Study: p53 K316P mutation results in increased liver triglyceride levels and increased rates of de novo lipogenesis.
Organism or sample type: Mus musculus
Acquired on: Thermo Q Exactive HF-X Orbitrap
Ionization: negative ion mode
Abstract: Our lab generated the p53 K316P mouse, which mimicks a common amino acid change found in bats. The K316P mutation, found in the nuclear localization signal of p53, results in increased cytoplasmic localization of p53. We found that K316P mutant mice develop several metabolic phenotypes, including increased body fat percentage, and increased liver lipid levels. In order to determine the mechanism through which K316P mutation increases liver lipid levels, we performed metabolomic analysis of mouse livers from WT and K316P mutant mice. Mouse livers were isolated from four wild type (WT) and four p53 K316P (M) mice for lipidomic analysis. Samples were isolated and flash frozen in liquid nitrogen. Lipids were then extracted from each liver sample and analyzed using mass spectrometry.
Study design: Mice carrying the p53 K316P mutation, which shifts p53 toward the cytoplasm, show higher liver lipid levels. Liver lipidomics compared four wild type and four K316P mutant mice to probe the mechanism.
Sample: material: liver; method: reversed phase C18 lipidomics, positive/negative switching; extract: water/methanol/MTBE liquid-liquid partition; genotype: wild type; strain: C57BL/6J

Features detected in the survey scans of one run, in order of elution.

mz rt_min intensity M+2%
885.5518 12.57 4.5e5 -
341.1094 12.57 4.4e5 -
441.2536 12.57 4.0e5 -
326.1882 12.57 2.6e5 -
1365.9768 12.57 2.4e5 -
1012.7753 12.57 2.4e5 -
425.2590 12.57 2.3e5 -
983.7348 12.57 2.2e5 -
310.1781 12.57 2.0e5 -
485.2800 12.57 2.0e5 -
421.2275 12.57 2.0e5 -
423.3278 12.57 1.9e5 -
744.6302 12.57 1.9e5 -
377.0866 12.57 1.5e5 -
452.9986 12.57 1.5e5 -
374.9888 12.57 1.5e5 -
782.5019 12.57 1.3e5 -
333.1363 12.57 1.2e5 -
249.9785 12.57 1.2e5 -
458.9891 12.57 9.1e4 -
706.6384 12.59 1.2e6 -
722.6683 12.59 1.0e6 -
660.6316 12.59 7.2e5 -
890.6989 12.59 7.1e5 -
696.6093 12.59 7.0e5 -
738.6633 12.59 6.8e5 -
863.6764 12.59 6.8e5 50
729.6388 12.59 6.6e5 -
728.6354 12.59 4.9e5 -
758.6465 12.59 4.5e5 42
736.6068 12.59 3.5e5 -
1466.9780 12.59 2.8e5 -
851.5656 12.59 2.4e5 -
768.6732 12.59 2.3e5 -
852.5750 12.59 2.2e5 -
836.6544 12.59 1.9e5 -
350.1259 12.59 1.8e5 -
798.6593 12.59 1.7e5 -
1075.0762 12.59 1.4e5 -
344.9975 12.59 1.2e5 -
551.0342 12.59 1.0e5 -
509.0425 12.59 8.5e4 -
941.6955 12.61 1.3e6 14
1009.6851 12.61 4.0e5 -
1035.7670 12.61 3.9e5 -
780.6362 12.61 2.6e5 -
723.6317 12.61 1.9e5 -
755.6559 12.61 1.8e5 -
651.0288 12.61 1.3e5 -
323.1902 12.61 1.2e5 -
281.0028 12.61 9.2e4 -
806.4985 12.64 1.7e5 -
236.9958 12.64 1.2e5 -
651.0571 12.64 1.1e5 -
454.9950 12.64 1.0e5 -
247.0001 12.64 9.7e4 -
260.9960 12.64 7.6e4 -
779.5391 12.66 9.6e5 -
1323.1508 12.66 8.2e5 -
378.3751 12.66 6.3e5 -
769.5105 12.66 5.9e5 39
759.4816 12.66 4.3e5 70
784.6248 12.66 4.0e5 -
900.7714 12.66 3.5e5 -
724.6485 12.66 3.4e5 -
856.6253 12.66 3.2e5 -
408.9917 12.66 1.3e5 -
347.0129 12.66 1.3e5 -
398.9885 12.66 1.2e5 -
515.0143 12.66 1.2e5 -
517.0114 12.66 8.5e4 -
664.6264 12.68 7.7e5 -
759.7603 12.68 2.0e5 -
812.6542 12.68 1.5e5 -
1135.7563 12.68 1.5e5 -
669.0536 12.68 1.4e5 -
451.0011 12.68 1.3e5 -
739.5143 12.68 1.3e5 -
1125.7930 12.68 1.2e5 -
338.9884 12.68 1.1e5 -
454.0368 12.68 1.1e5 -
810.6441 12.68 1.1e5 -
320.9974 12.68 1.1e5 -
340.9846 12.68 1.0e5 -
355.0207 12.68 9.1e4 -
377.0044 12.68 7.7e4 -
916.7036 12.71 7.7e5 -
870.7055 12.71 7.2e5 -
824.7000 12.71 6.8e5 -
700.6032 12.71 3.1e5 -
525.0183 12.71 2.8e5 -
732.6311 12.71 2.2e5 -
1085.7795 12.71 2.1e5 -
856.5135 12.71 1.6e5 -
958.6756 12.71 1.3e5 -
845.0732 12.71 1.3e5 -
382.9956 12.71 1.3e5 -
495.0075 12.71 9.3e4 -
447.0076 12.71 9.0e4 -
399.0075 12.71 8.4e4 -
890.6876 12.73 1.4e6 20
1004.7707 12.73 1.4e6 20
786.6390 12.73 9.3e5 -
1030.7857 12.73 5.6e5 26
830.6656 12.73 4.1e5 -
858.6832 12.73 2.0e5 -
1216.8337 12.73 1.2e5 -
1797.2173 12.73 1.2e5 -
565.0114 12.73 1.1e5 -
1265.9813 12.73 9.3e4 -
417.0170 12.73 7.2e4 -
1418.9234 12.75 2.9e5 -
683.0441 12.75 1.2e5 -
480.9922 12.75 1.0e5 -
1463.9600 12.77 2.8e5 -
760.6240 12.77 2.7e5 -
532.2147 12.77 1.9e5 -
1468.9348 12.77 1.7e5 -
401.0041 12.77 1.2e5 -
1100.7805 12.77 1.2e5 -
356.9982 12.77 1.2e5 -
492.9916 12.80 1.1e5 -
524.9982 12.80 8.0e4 -
1012.7761 12.82 6.3e5 -
1515.9335 12.82 2.3e5 53
942.7186 12.82 2.0e5 -
235.9262 12.82 1.2e5 -
682.6365 12.84 1.0e6 -
1443.9330 12.84 9.9e5 -
736.6840 12.84 7.1e5 -
636.6317 12.84 5.9e5 -
680.6569 12.84 4.3e5 -
980.7709 12.84 2.4e5 -
331.0217 12.84 1.1e5 -
413.0043 12.84 9.8e4 -
429.0165 12.84 8.8e4 -
828.6523 12.87 5.6e5 -
1367.9025 12.87 3.9e5 -
832.5121 12.87 2.5e5 -
257.0043 12.87 1.1e5 -
738.6621 12.89 5.9e5 -
783.5264 12.89 5.8e5 -
744.5550 12.89 3.2e5 -
497.0961 12.89 2.7e5 -
869.6430 12.89 2.4e5 -
435.0068 12.89 2.4e5 -
862.5431 12.89 2.3e5 -
864.5413 12.89 2.3e5 -
428.9981 12.89 1.9e5 -
267.1442 12.89 1.9e5 -
487.0209 12.89 1.8e5 -
451.0197 12.89 1.8e5 -
863.6242 12.89 1.8e5 -
432.9922 12.89 1.8e5 -
279.1637 12.89 1.7e5 -
319.0001 12.89 1.6e5 -
463.0018 12.89 1.5e5 -
324.9912 12.89 1.4e5 -
870.6391 12.91 1.1e6 -
618.6203 12.91 8.2e5 -
1306.2568 12.91 7.4e5 -
914.7867 12.91 6.1e5 -
600.6106 12.91 6.1e5 -
616.6050 12.91 5.4e5 -
1387.1545 12.91 3.9e5 82
743.5458 12.91 3.4e5 -
671.4672 12.91 3.0e5 -
469.0298 12.91 2.2e5 -
367.3589 12.91 2.2e5 -
805.5810 12.91 2.2e5 -
723.4999 12.91 2.0e5 -
788.5221 12.91 1.8e5 -
425.0040 12.91 1.6e5 -
216.9892 12.91 1.5e5 -
204.9892 12.91 1.5e5 -
307.0006 12.91 1.4e5 -
771.5768 12.91 1.3e5 -
411.0065 12.91 1.3e5 -
248.9961 12.91 1.2e5 -
1491.9324 12.93 9.0e5 -
710.6682 12.93 8.5e5 -
1014.7913 12.93 5.3e5 -
678.6420 12.93 5.2e5 -
811.5344 12.93 3.8e5 -
312.1726 12.93 2.4e5 -
629.0397 12.93 2.3e5 -
397.0107 12.93 2.0e5 -
1665.9557 12.93 1.7e5 -
473.0043 12.93 1.6e5 -
878.5939 12.93 1.5e5 -
334.9948 12.93 1.4e5 -
541.0314 12.93 1.3e5 -
431.0132 12.93 1.2e5 -
348.9912 12.93 1.2e5 -
464.9979 12.93 1.2e5 -
407.0134 12.93 9.4e4 -
1393.9189 12.96 8.3e5 -
773.4967 12.96 6.0e5 68
763.5137 12.96 3.8e5 -
828.5756 12.96 2.6e5 -
